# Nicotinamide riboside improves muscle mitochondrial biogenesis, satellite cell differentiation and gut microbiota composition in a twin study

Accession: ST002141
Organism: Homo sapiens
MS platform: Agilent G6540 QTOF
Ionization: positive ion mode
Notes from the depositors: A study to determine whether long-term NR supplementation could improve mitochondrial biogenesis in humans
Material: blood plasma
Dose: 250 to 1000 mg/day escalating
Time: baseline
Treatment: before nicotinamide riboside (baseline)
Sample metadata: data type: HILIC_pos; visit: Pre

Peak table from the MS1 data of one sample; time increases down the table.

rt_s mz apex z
232 484.403 5.6e2 -
232 422.303 4.6e2 -
232 139.049 4.6e2 -
232 172.852 4.1e2 -
233 175.107 1.7e3 -
233 464.192 1.3e3 -
233 212.144 1.3e3 -
233 285.296 1.0e3 -
233 664.456 9.8e2 -
233 243.287 9.6e2 -
233 195.186 5.3e2 -
233 166.085 4.8e2 -
233 142.097 4.7e2 -
234 584.474 1.2e3 -
234 251.154 4.5e2 -
234 133.077 4.3e2 -
234 701.405 3.8e2 -
235 364.342 1.4e3 1
235 428.387 5.5e2 -
235 257.223 5.4e2 -
235 408.332 5.3e2 -
235 294.254 4.0e2 -
235 496.421 1.8e3 -
235 333.300 8.0e2 -
235 381.340 6.6e2 -
235 262.253 5.3e2 -
235 675.676 4.7e2 -
235 281.089 4.6e2 -
235 174.127 4.2e2 -
235 510.400 4.0e2 -
236 556.442 1.6e3 1
236 193.143 6.8e2 -
236 111.091 5.0e2 -
236 710.209 4.5e2 -
236 347.314 4.4e2 -
236 124.039 4.0e2 -
236 214.254 3.8e2 -
236 663.453 1.9e3 -
236 276.196 9.9e2 -
236 141.066 8.3e2 -
236 199.128 7.9e2 -
237 288.290 2.0e3 -
237 614.484 1.4e3 -
237 336.318 1.2e3 -
237 64.016 8.5e2 -
237 410.349 6.6e2 -
237 469.391 6.4e2 -
237 81.988 3.8e2 -
238 226.160 1.3e3 -
238 527.435 1.3e3 -
238 658.510 1.1e3 -
238 409.371 7.1e2 -
238 242.223 6.4e2 -
238 199.180 6.2e2 -
238 179.127 5.6e2 -
238 538.538 5.4e2 -
238 114.091 4.5e2 -
238 372.272 4.0e2 -
238 171.151 4.0e2 -
238 122.062 9.2e2 -
238 628.498 8.8e2 -
238 644.494 7.0e2 -
238 378.325 6.1e2 -
238 358.092 6.1e2 -
238 256.176 5.8e2 -
238 422.345 5.2e2 -
238 223.217 3.8e2 -
239 213.195 9.8e2 -
239 266.223 9.3e2 -
239 469.393 9.0e2 -
239 156.113 5.1e2 -
239 133.082 4.7e2 -
239 111.055 4.6e2 -
239 566.571 3.8e2 -
240 363.311 8.2e2 -
240 148.112 3.8e2 -
240 237.231 7.6e2 -
240 193.145 6.1e2 -
240 251.184 5.5e2 -
240 146.117 5.4e2 -
240 229.198 5.2e2 -
241 408.368 2.1e3 -
241 227.175 1.2e3 -
241 276.194 5.9e2 -
241 344.228 4.9e2 -
241 239.149 1.0e3 -
241 193.142 9.4e2 -
241 224.128 5.2e2 -
241 195.148 4.0e2 -
242 192.139 2.0e3 -
242 364.340 1.3e3 -
242 227.169 9.5e2 -
243 122.096 9.8e2 -
243 300.199 3.8e2 -
244 139.123 1.5e3 -
244 158.041 9.0e2 -
244 453.398 7.8e2 -
244 571.461 9.0e2 -
244 257.147 6.0e2 -
244 153.138 4.6e2 -
245 289.289 3.7e2 -
246 179.005 8.3e2 -
246 199.131 6.6e2 -
246 181.170 4.8e2 -
246 494.811 4.1e2 -
246 483.409 1.4e3 1
246 391.342 6.9e2 -
246 139.049 4.3e2 -
246 394.313 4.1e2 -
247 628.498 6.6e2 1
247 659.513 5.0e2 -
247 234.221 4.1e2 -
247 122.054 9.2e2 -
247 283.175 5.5e2 -
247 196.144 4.8e2 -
247 243.133 4.7e2 -
247 155.117 4.7e2 -
248 193.146 4.4e2 -
249 252.204 5.8e2 -
249 181.134 4.6e2 -
249 157.134 6.6e2 -
249 146.092 5.7e2 -
249 365.345 5.2e2 -
249 300.203 4.4e2 -
249 210.158 3.8e2 -
250 143.118 1.3e3 -
250 115.086 4.7e2 -
250 208.134 4.6e2 -
250 708.496 4.3e2 -
251 175.145 1.2e3 -
251 105.954 9.1e2 -
251 211.143 4.7e2 -
251 364.308 4.3e2 -
251 175.072 8.9e2 -
251 185.165 4.7e2 -
252 384.347 1.1e3 1
252 679.513 9.9e2 1
252 440.383 5.2e2 -
253 226.024 5.9e2 -
253 338.146 5.0e2 -
253 181.132 4.0e2 -
254 149.060 1.7e3 -
254 828.532 9.3e2 1
254 174.125 7.8e2 -
254 312.158 7.5e2 -
254 111.091 6.3e2 -
254 243.136 5.4e2 -
254 391.343 5.3e2 -
254 139.050 5.2e2 -
254 195.150 4.4e2 -
254 141.102 4.1e2 -
254 131.049 1.8e3 -
254 210.050 9.7e2 -
254 311.316 7.5e2 -
254 103.053 7.3e2 -
254 496.340 6.8e2 -
254 246.110 6.6e2 -
254 258.109 5.7e2 -
254 408.176 5.4e2 -
254 170.128 4.5e2 -
254 184.146 4.4e2 -
254 344.227 4.2e2 -
255 145.100 4.8e2 -
255 289.293 4.1e2 -
255 223.217 4.0e2 -
255 294.206 3.8e2 -
255 227.171 9.5e2 -
255 168.122 7.1e2 -
255 145.985 4.4e2 -
255 290.105 3.8e2 -
255 462.322 3.8e2 -
256 158.069 7.1e2 -
256 226.186 6.2e2 -
256 402.096 6.1e2 -
256 157.135 5.9e2 -
256 392.289 4.8e2 -
256 153.102 4.5e2 -
256 272.235 4.3e2 -
257 237.169 6.3e2 -
257 223.152 5.0e2 -
257 422.349 4.5e2 -
257 111.055 4.1e2 -
257 244.191 1.3e3 -
257 129.102 1.1e3 -
257 198.160 7.0e2 -
257 279.156 4.0e2 -
257 585.477 3.9e2 -
258 794.547 1.1e3 1
258 282.279 5.2e2 -
258 337.142 1.7e3 1
258 172.097 1.2e3 -
258 469.433 8.6e2 -
258 351.330 6.2e2 -
258 372.346 4.2e2 -
259 202.119 1.6e3 -
259 212.144 1.1e3 -
259 114.065 9.5e2 -
259 394.164 7.2e2 -
259 672.524 4.2e2 -
260 128.071 6.5e2 -
